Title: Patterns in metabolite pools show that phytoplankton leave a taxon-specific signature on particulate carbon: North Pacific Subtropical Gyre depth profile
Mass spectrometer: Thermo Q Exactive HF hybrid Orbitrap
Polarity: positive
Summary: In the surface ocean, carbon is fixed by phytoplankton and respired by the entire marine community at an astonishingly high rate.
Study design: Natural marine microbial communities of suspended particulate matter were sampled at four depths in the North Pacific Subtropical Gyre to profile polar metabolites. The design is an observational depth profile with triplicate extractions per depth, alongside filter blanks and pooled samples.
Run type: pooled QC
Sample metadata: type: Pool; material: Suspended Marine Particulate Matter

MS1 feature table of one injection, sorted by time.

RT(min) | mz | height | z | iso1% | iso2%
1.68 | 213.185 | 2.2e4 | - | - | -
1.69 | 303.142 | 5.8e4 | - | - | -
1.69 | 213.983 | 2.7e4 | - | - | -
1.69 | 153.128 | 2.6e4 | - | - | -
1.69 | 260.936 | 2.2e4 | - | - | -
1.69 | 216.095 | 1.0e5 | - | - | -
1.69 | 291.168 | 2.9e4 | - | - | -
1.69 | 169.067 | 2.8e4 | - | - | -
1.69 | 373.245 | 2.8e4 | - | - | -
1.69 | 208.040 | 2.7e4 | - | - | -
1.70 | 102.092 | 2.8e5 | - | - | -
1.70 | 279.138 | 3.1e4 | - | - | -
1.71 | 213.110 | 5.0e4 | - | - | -
1.71 | 258.170 | 3.2e4 | - | - | -
1.71 | 295.129 | 1.9e5 | 1 | 15 | -
1.71 | 281.150 | 1.1e5 | 1 | 16 | -
1.72 | 303.105 | 2.4e4 | - | - | -
1.73 | 99.081 | 3.2e5 | 1 | 6 | -
1.73 | 324.156 | 2.5e4 | - | - | -
1.74 | 204.136 | 5.5e4 | - | - | -
1.74 | 155.993 | 2.6e4 | - | - | -
1.74 | 105.070 | 2.3e4 | - | - | -
1.74 | 294.181 | 2.8e4 | - | - | -
1.75 | 135.092 | 2.4e4 | - | - | -
1.75 | 245.136 | 3.8e4 | - | - | -
1.76 | 134.064 | 4.0e4 | - | - | -
1.76 | 333.192 | 3.2e4 | - | - | -
1.77 | 218.139 | 4.6e4 | - | - | -
1.78 | 215.125 | 2.2e5 | 1 | 11 | -
1.79 | 114.074 | 5.2e4 | - | - | -
1.79 | 229.126 | 2.6e4 | - | - | -
1.80 | 124.041 | 2.9e5 | - | - | -
1.80 | 228.123 | 3.0e4 | - | - | -
1.82 | 130.159 | 1.1e5 | - | - | -
1.82 | 373.245 | 3.6e4 | - | - | -
1.82 | 155.993 | 2.7e4 | - | - | -
1.82 | 159.560 | 2.4e4 | - | - | -
1.83 | 279.138 | 3.7e4 | - | - | -
1.83 | 169.066 | 2.5e4 | - | - | -
1.84 | 246.170 | 1.7e5 | 1 | 15 | -
1.84 | 133.076 | 2.7e4 | - | - | -
1.84 | 118.069 | 3.8e4 | - | - | -
1.84 | 293.190 | 2.9e4 | - | - | -
1.84 | 393.214 | 2.4e4 | - | - | -
1.84 | 294.145 | 2.2e4 | - | - | -
1.85 | 299.258 | 2.4e4 | - | - | -
1.86 | 334.685 | 3.5e4 | - | - | -
1.86 | 90.526 | 2.5e4 | - | - | -
1.86 | 165.046 | 2.4e4 | - | - | -
1.87 | 259.100 | 1.4e5 | 1 | 15 | -
1.87 | 197.081 | 7.0e4 | - | - | -
1.87 | 271.057 | 2.3e4 | - | - | -
1.87 | 278.160 | 2.4e4 | - | - | -
1.87 | 160.072 | 2.2e4 | - | - | -
1.88 | 246.008 | 3.0e4 | - | - | -
1.88 | 222.663 | 2.6e4 | - | - | -
1.89 | 385.111 | 1.2e5 | - | - | -
1.89 | 407.093 | 7.8e4 | - | - | -
1.89 | 210.998 | 7.3e4 | - | - | -
1.89 | 142.134 | 2.3e4 | - | - | -
1.89 | 171.101 | 2.3e4 | - | - | -
1.90 | 248.041 | 2.6e4 | - | - | -
1.90 | 147.540 | 2.5e4 | - | - | -
1.90 | 136.062 | 2.1e5 | - | - | -
1.90 | 216.096 | 9.4e4 | - | - | -
1.90 | 419.153 | 3.0e4 | - | - | -
1.90 | 121.029 | 2.9e4 | - | - | -
1.91 | 180.575 | 3.5e4 | - | - | -
1.91 | 401.251 | 3.4e4 | - | - | -
1.91 | 145.050 | 2.4e4 | - | - | -
1.92 | 333.156 | 3.5e4 | - | - | -
1.92 | 209.120 | 2.8e4 | - | - | -
1.93 | 208.116 | 2.6e5 | 1 | 9 | -
1.93 | 259.115 | 1.0e5 | - | - | -
1.93 | 132.081 | 5.3e4 | - | - | -
1.93 | 192.093 | 5.2e4 | - | - | -
1.93 | 118.069 | 3.6e4 | - | - | -
1.93 | 275.147 | 3.2e4 | - | - | -
1.93 | 155.992 | 2.2e4 | - | - | -
1.93 | 146.060 | 2.0e5 | 1 | 12 | -
1.93 | 216.096 | 1.0e5 | - | - | -
1.93 | 159.092 | 9.7e4 | - | - | -
1.93 | 227.079 | 8.5e4 | - | - | -
1.93 | 144.081 | 7.9e4 | - | - | -
1.93 | 325.140 | 4.1e4 | - | - | -
1.93 | 218.139 | 4.0e4 | - | - | -
1.93 | 221.092 | 3.5e4 | - | - | -
1.93 | 170.060 | 3.3e4 | - | - | -
1.93 | 158.129 | 2.4e4 | - | - | -
1.93 | 153.102 | 2.2e4 | - | - | -
1.94 | 130.065 | 6.2e4 | - | - | -
1.94 | 214.115 | 4.6e4 | - | - | -
1.94 | 249.061 | 4.3e4 | - | - | -
1.94 | 203.082 | 3.9e4 | - | - | -
1.94 | 237.087 | 3.1e4 | - | - | -
1.94 | 158.084 | 2.8e4 | - | - | -
1.94 | 224.077 | 2.7e4 | - | - | -
1.94 | 273.072 | 2.4e4 | - | - | -
1.94 | 195.138 | 2.3e4 | - | - | -
1.95 | 180.574 | 2.9e4 | - | - | -
1.95 | 213.284 | 2.7e4 | - | - | -
1.95 | 214.900 | 2.5e4 | - | - | -
1.95 | 227.176 | 7.7e4 | - | - | -
1.97 | 169.067 | 2.3e4 | - | - | -
1.98 | 361.199 | 2.8e4 | - | - | -
1.98 | 111.045 | 1.8e5 | - | - | -
1.98 | 113.024 | 1.7e5 | - | - | -
1.98 | 99.045 | 1.7e5 | - | - | -
1.98 | 216.094 | 9.2e4 | - | - | -
1.98 | 109.029 | 8.3e4 | - | - | -
1.98 | 151.097 | 8.1e4 | - | - | -
1.98 | 127.076 | 7.9e4 | - | - | -
1.98 | 97.065 | 7.6e4 | - | - | -
1.98 | 141.091 | 7.3e4 | - | - | -
1.98 | 115.076 | 6.6e4 | - | - | -
1.98 | 115.039 | 6.5e4 | - | - | -
1.98 | 139.076 | 6.0e4 | - | - | -
1.98 | 155.107 | 5.9e4 | - | - | -
1.98 | 157.086 | 4.0e4 | - | - | -
1.98 | 145.050 | 3.8e4 | - | - | -
1.98 | 183.102 | 3.8e4 | - | - | -
1.98 | 129.091 | 3.5e4 | - | - | -
1.98 | 173.081 | 3.5e4 | - | - | -
1.98 | 118.069 | 3.4e4 | - | - | -
1.98 | 141.055 | 3.3e4 | - | - | -
1.98 | 97.029 | 3.0e4 | - | - | -
1.98 | 165.091 | 3.0e4 | - | - | -
1.98 | 164.136 | 2.9e4 | - | - | -
1.98 | 109.065 | 2.8e4 | - | - | -
1.98 | 171.102 | 2.5e4 | - | - | -
1.98 | 101.035 | 2.4e4 | - | - | -
1.98 | 113.097 | 2.4e4 | - | - | -
1.98 | 169.097 | 2.2e4 | - | - | -
1.99 | 318.203 | 3.1e4 | - | - | -
2.00 | 343.714 | 4.5e4 | - | - | -
2.01 | 177.164 | 2.3e4 | - | - | -
2.01 | 345.214 | 2.3e4 | - | - | -
2.01 | 136.062 | 2.1e5 | - | - | -
2.01 | 127.050 | 9.7e4 | - | - | -
2.02 | 193.013 | 5.5e4 | - | - | -
2.04 | 155.994 | 3.2e4 | - | - | -
2.04 | 112.018 | 2.2e4 | - | - | -
2.04 | 417.137 | 2.5e4 | - | - | -
2.05 | 180.575 | 2.7e4 | - | - | -
2.05 | 372.101 | 2.3e4 | - | - | -
2.07 | 302.208 | 4.2e4 | - | - | -
2.07 | 347.132 | 3.2e4 | - | - | -
2.07 | 308.161 | 2.8e4 | - | - | -
2.07 | 151.076 | 2.7e4 | - | - | -
2.07 | 157.086 | 2.5e4 | - | - | -
2.07 | 199.096 | 8.7e4 | - | - | -
2.07 | 194.140 | 3.9e4 | - | - | -
2.07 | 150.085 | 3.5e4 | - | - | -
2.07 | 288.192 | 3.3e4 | - | - | -
2.08 | 177.114 | 1.4e5 | - | - | -
2.08 | 371.102 | 9.7e4 | - | - | -
2.08 | 303.142 | 4.0e4 | - | - | -
2.08 | 377.145 | 3.4e4 | - | - | -
2.08 | 210.998 | 2.8e4 | - | - | -
2.08 | 245.186 | 2.7e4 | - | - | -
2.08 | 349.184 | 2.6e5 | 1 | 14 | -
2.08 | 317.121 | 2.2e5 | 1 | 14 | -
2.08 | 344.228 | 1.9e5 | 1 | 14 | -
2.08 | 327.202 | 1.8e5 | 1 | 13 | -
2.08 | 136.087 | 9.4e4 | - | - | -
2.08 | 356.228 | 8.3e4 | - | - | -
2.08 | 328.197 | 7.9e4 | - | - | -
2.08 | 146.129 | 5.2e4 | - | - | -
2.08 | 222.171 | 3.7e4 | - | - | -
2.08 | 295.139 | 3.7e4 | - | - | -
2.08 | 277.128 | 3.2e4 | - | - | -
2.08 | 312.166 | 3.1e4 | - | - | -
2.08 | 200.103 | 2.6e4 | - | - | -
2.08 | 180.575 | 2.6e4 | - | - | -
2.09 | 372.260 | 1.0e5 | 1 | 20 | -
2.09 | 340.197 | 5.7e4 | - | - | -
2.10 | 334.156 | 5.9e4 | - | - | -
2.10 | 218.139 | 2.9e4 | - | - | -
2.10 | 279.138 | 2.4e4 | - | - | -
2.10 | 311.170 | 7.1e4 | - | - | -
2.10 | 169.086 | 2.6e4 | - | - | -
2.10 | 261.127 | 2.3e4 | - | - | -
2.10 | 93.070 | 2.2e4 | - | - | -
2.11 | 263.143 | 4.0e4 | - | - | -
2.11 | 332.218 | 3.7e4 | - | - | -
2.12 | 298.097 | 3.5e5 | 1 | 11 | -
2.12 | 253.191 | 1.3e5 | 1 | 14 | -
2.12 | 275.113 | 8.5e4 | - | - | -
2.12 | 351.701 | 3.2e4 | - | - | -
2.12 | 122.060 | 2.2e4 | - | - | -
2.13 | 136.062 | 2.4e5 | - | - | -
2.13 | 314.092 | 1.3e5 | - | - | -
2.13 | 408.733 | 2.8e4 | - | - | -
2.13 | 213.284 | 2.7e4 | - | - | -
2.13 | 338.171 | 2.6e4 | - | - | -
2.13 | 315.105 | 3.9e4 | - | - | -
2.14 | 282.116 | 2.2e4 | - | - | -
2.15 | 227.089 | 3.6e4 | - | - | -
2.15 | 305.166 | 3.5e4 | - | - | -
2.16 | 363.163 | 4.8e4 | - | - | -
